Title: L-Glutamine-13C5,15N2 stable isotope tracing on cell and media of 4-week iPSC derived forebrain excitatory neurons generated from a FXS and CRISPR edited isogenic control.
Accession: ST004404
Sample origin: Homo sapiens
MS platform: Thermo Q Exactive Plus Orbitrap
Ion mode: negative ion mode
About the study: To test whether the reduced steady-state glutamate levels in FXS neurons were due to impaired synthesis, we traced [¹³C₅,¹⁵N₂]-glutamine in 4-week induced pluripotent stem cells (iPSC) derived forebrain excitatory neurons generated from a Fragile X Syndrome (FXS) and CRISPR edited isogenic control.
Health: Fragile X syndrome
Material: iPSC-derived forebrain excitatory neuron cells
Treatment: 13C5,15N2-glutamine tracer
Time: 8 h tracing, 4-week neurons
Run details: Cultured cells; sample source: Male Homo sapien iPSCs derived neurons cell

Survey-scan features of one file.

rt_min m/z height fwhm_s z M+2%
5.23 151.061 4.6e5 20 - -
5.23 158.035 4.6e5 21 - -
5.23 110.024 4.6e5 26 - -
5.23 151.050 4.5e5 23 - -
5.23 193.072 4.3e5 20 - -
5.23 176.057 4.2e5 20 - -
5.23 211.073 4.2e5 21 - -
5.23 199.062 4.2e5 20 - -
5.23 226.073 3.8e5 10 - -
5.23 117.045 3.5e5 20 - -
5.23 203.057 3.4e5 21 - -
5.23 199.073 3.4e5 21 - -
5.23 176.046 3.4e5 18 - -
5.23 172.051 3.3e5 21 - -
5.23 185.046 3.2e5 20 - -
5.23 213.078 3.1e5 21 - -
5.23 190.062 3.1e5 18 - -
5.23 135.019 3.1e5 20 - -
5.23 217.073 2.9e5 21 - -
5.23 201.089 2.9e5 18 - -
5.23 119.035 2.9e5 17 - -
5.23 189.041 2.8e5 20 - -
5.23 146.046 2.7e5 20 - -
5.23 187.073 2.6e5 20 - -
5.23 144.019 2.5e5 20 - -
5.23 212.057 2.5e5 20 - -
5.23 244.084 2.4e5 10 - -
5.23 178.073 2.3e5 10 - -
5.23 131.043 2.2e5 20 - -
5.23 206.068 2.1e5 16 - -
5.23 181.051 2.1e5 10 - -
5.23 215.068 2.0e5 20 - -
5.23 282.111 2.0e5 11 - -
5.23 180.041 1.9e5 10 - -
5.23 222.078 1.9e5 14 - -
5.23 139.014 1.9e5 7 - -
5.23 195.067 1.9e5 13 - -
5.23 103.039 1.8e5 28 - -
5.23 137.071 1.8e5 20 - -
5.23 189.089 1.7e5 11 - -
5.23 259.095 1.7e5 10 - -
5.23 249.089 1.7e5 3 - -
5.23 413.023 1.7e5 5 - -
5.23 215.105 1.5e5 18 - -
5.23 217.084 1.5e5 11 - -
5.23 270.111 1.5e5 11 - -
5.23 280.096 1.3e5 16 - -
5.23 265.085 1.3e5 4 - -
5.23 242.068 1.2e5 4 - -
5.23 204.052 1.2e5 16 - -
5.23 233.104 1.1e5 4 - -
5.23 256.096 1.1e5 4 - -
5.23 279.100 1.1e5 3 - -
5.23 245.116 1.1e5 4 - -
5.23 226.092 9.8e4 6 - -
5.23 225.078 9.7e4 4 - -
5.23 356.140 9.1e4 9 - -
5.26 117.020 8.2e5 10 - -
5.26 96.055 8.1e5 20 - -
5.26 111.019 8.0e5 10 - -
5.26 134.071 7.9e5 20 - -
5.26 216.089 7.8e5 21 - -
5.26 152.046 7.4e5 9 - -
5.26 114.018 7.4e5 21 - -
5.26 138.030 7.0e5 10 - -
5.26 164.046 6.7e5 20 - -
5.26 161.082 6.6e5 20 - -
5.26 123.019 6.5e5 21 - -
5.26 76.003 6.4e5 7 - -
5.26 139.050 6.2e5 21 - -
5.26 74.023 6.1e5 40 - -
5.26 160.062 5.8e5 20 - -
5.26 166.061 5.5e5 21 - -
5.26 164.082 5.5e5 21 - -
5.26 76.987 5.4e5 7 - -
5.26 165.077 5.3e5 20 - -
5.26 191.057 5.2e5 20 - -
5.26 140.045 5.1e5 13 - -
5.26 135.067 5.0e5 21 - -
5.26 94.029 4.9e5 23 - -
5.26 100.039 4.8e5 21 - -
5.26 113.034 4.7e5 21 - -
5.26 96.008 4.6e5 20 - -
5.26 104.024 4.5e5 9 - -
5.26 162.078 4.5e5 20 - -
5.26 178.061 4.4e5 21 - -
5.26 179.057 4.1e5 20 - -
5.26 98.035 4.1e5 9 - -
5.26 115.014 4.0e5 7 - -
5.26 137.046 3.7e5 9 - -
5.26 143.035 3.7e5 9 - -
5.26 127.050 3.7e5 21 - -
5.26 97.003 3.6e5 7 - -
5.26 176.082 3.6e5 21 - -
5.26 118.004 3.5e5 20 - -
5.26 94.040 3.4e5 10 - -
5.26 79.029 3.2e5 7 - -
5.26 177.041 3.2e5 20 - -
5.26 162.030 3.2e5 21 - -
5.26 93.045 3.0e5 9 - -
5.26 115.050 2.9e5 35 - -
5.26 639.150 2.9e5 7 1 -
5.26 180.077 2.9e5 20 - -
5.26 116.034 2.6e5 9 - -
5.26 219.088 2.5e5 20 - -
5.26 126.030 2.4e5 10 - -
5.26 141.030 2.4e5 9 - -
5.26 153.030 2.3e5 20 - -
5.26 100.003 2.3e5 7 - -
5.26 154.061 2.3e5 20 - -
5.26 174.041 2.2e5 11 - -
5.26 207.088 2.1e5 20 - -
5.26 168.041 2.0e5 9 - -
5.26 187.098 1.9e5 21 - -
5.26 125.071 1.9e5 18 - -
5.26 168.077 1.8e5 7 - -
5.26 155.045 1.8e5 20 - -
5.26 72.992 1.8e5 6 - -
5.26 85.003 1.7e5 6 - -
5.26 128.932 1.7e5 20 - -
5.26 182.056 1.6e5 13 - -
5.26 220.084 1.6e5 6 - -
5.26 169.097 1.5e5 31 - -
5.26 153.066 1.5e5 23 - -
5.26 167.057 1.5e5 20 - -
5.26 85.039 1.5e5 6 - -
5.26 130.079 1.4e5 9 - -
5.26 172.957 1.4e5 7 - -
5.26 192.088 1.3e5 13 - -
5.26 179.093 1.3e5 21 - -
5.26 84.044 1.2e5 27 - -
5.26 207.052 1.1e5 7 - -
5.26 126.066 8.8e4 6 - -
5.28 219.077 7.1e5 11 - -
5.28 355.136 7.0e5 8 - -
5.28 84.008 4.0e5 49 - -
5.28 146.965 3.5e5 7 - -
5.28 73.016 2.4e5 16 - -
5.28 311.101 1.7e5 10 - -
5.28 235.953 1.4e5 4 - -
5.28 144.066 1.1e5 16 - -
5.28 153.041 9.8e4 6 - -
5.28 322.069 3.2e5 4 - -
5.28 588.127 2.8e5 6 1 -
5.30 131.083 7.0e5 10 - -
5.30 373.093 4.2e5 7 1 -
5.30 188.093 3.5e5 23 - -
5.30 112.039 2.9e5 50 - -
5.30 121.059 2.2e5 21 - -
5.30 108.044 2.1e5 21 - -
5.30 141.066 2.1e5 27 - -
5.30 192.077 1.9e5 20 - -
5.30 186.041 1.8e5 11 - -
5.30 164.057 1.7e5 14 - -
5.30 152.082 1.5e5 11 - -
5.30 72.008 1.4e5 17 - -
5.30 92.013 1.4e5 7 - -
5.30 271.095 1.3e5 7 - -
5.30 139.061 1.3e5 13 - -
5.30 176.093 1.3e5 9 - -
5.30 241.121 1.3e5 6 - -
5.30 110.071 1.3e5 9 - -
5.30 93.019 9.6e4 7 - -
5.30 112.014 8.9e4 10 - -
5.30 178.081 8.8e4 6 - -
5.31 411.057 5.2e5 6 1 -
5.31 566.145 4.4e5 7 1 -
5.31 254.105 1.5e5 11 - -
5.31 249.089 1.4e5 7 - -
5.31 273.111 1.2e5 7 - -
5.31 419.043 9.6e4 5 - -
5.33 148.043 3.0e5 14 - -
5.33 269.116 2.2e5 10 - -
5.33 278.116 1.6e5 13 - -
5.33 281.116 1.5e5 11 - -
5.33 253.121 1.3e5 13 - -
5.33 238.074 1.2e5 6 - -
5.33 163.050 1.1e5 13 - -
5.33 308.127 8.8e4 7 - -
5.35 530.240 7.9e5 9 1 -
5.35 121.028 4.7e5 27 - -
5.35 130.090 4.5e5 13 - -
5.35 128.071 3.3e5 18 - -
5.35 196.072 2.8e5 10 - -
5.35 96.976 2.3e5 58 - -
5.35 157.086 1.6e5 21 - -
5.35 102.055 1.2e5 11 - -
5.35 162.055 1.2e5 16 - -
5.37 122.975 8.4e5 7 - -
5.37 75.007 6.6e5 91 - -
5.37 129.055 4.1e5 88 - -
5.37 158.081 3.0e5 31 - -
5.37 215.010 1.3e5 7 - -
5.37 140.071 1.2e5 7 - -
5.38 458.201 1.1e5 11 - -
5.40 220.065 4.0e5 11 - -
5.40 434.172 2.1e5 10 - -
5.42 237.118 6.3e5 6 - -
5.42 237.206 4.0e5 3 - -
5.42 117.019 3.2e5 6 - -
